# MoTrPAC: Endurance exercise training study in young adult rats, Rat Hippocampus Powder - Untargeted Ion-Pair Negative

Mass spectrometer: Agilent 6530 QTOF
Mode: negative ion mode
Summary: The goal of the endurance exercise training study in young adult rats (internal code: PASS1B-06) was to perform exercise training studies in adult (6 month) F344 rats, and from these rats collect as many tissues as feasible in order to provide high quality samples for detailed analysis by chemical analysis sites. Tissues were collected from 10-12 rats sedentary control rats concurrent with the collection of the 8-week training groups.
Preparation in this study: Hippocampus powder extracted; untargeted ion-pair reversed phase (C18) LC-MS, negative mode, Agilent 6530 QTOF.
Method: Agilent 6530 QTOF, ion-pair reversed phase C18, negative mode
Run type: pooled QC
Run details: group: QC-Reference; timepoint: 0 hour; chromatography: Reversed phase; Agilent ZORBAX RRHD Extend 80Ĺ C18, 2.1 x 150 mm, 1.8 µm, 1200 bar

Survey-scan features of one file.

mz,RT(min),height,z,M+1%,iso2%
756.498,17.01,2.3e3,1,59,-
589.518,17.03,4.4e4,1,38,10
567.536,17.03,3.9e4,1,42,7
368.242,17.03,3.1e4,1,26,5
951.896,17.03,2.5e4,1,86,38
450.246,17.03,1.2e4,1,23,-
671.521,17.03,9.7e3,1,48,10
532.248,17.03,4.5e3,1,39,-
425.276,17.03,4.1e3,1,37,-
1011.856,17.03,3.8e3,1,87,60
895.771,17.03,3.8e3,1,53,25
649.526,17.03,3.6e3,1,52,32
985.829,17.03,2.4e3,1,80,29
428.251,17.03,2.3e3,1,45,-
1029.875,17.04,3.8e3,1,74,40
613.560,17.04,3.6e3,1,40,-
535.223,17.08,3.0e3,-,-,-
209.950,17.09,2.4e3,-,-,-
615.535,17.11,1.0e4,1,36,-
593.552,17.11,4.6e3,1,57,-
619.567,17.11,2.7e3,1,51,-
309.281,17.13,4.5e4,1,23,3
641.552,17.13,4.9e3,1,46,-
476.261,17.13,4.5e3,1,27,-
473.287,17.13,4.2e3,1,20,-
391.284,17.14,1.2e4,1,29,-
394.258,17.14,1.0e4,1,38,-
977.913,17.14,1.0e4,1,82,37
463.289,17.21,5.0e3,1,50,-
982.993,17.24,2.3e5,1,20,4
980.018,17.24,1.2e5,1,23,4
621.402,17.24,3.1e3,1,45,-
409.312,17.24,2.8e3,1,40,-
847.570,17.29,2.4e3,-,-,-
794.545,17.31,4.2e3,-,-,-
793.559,17.33,8.8e3,-,-,-
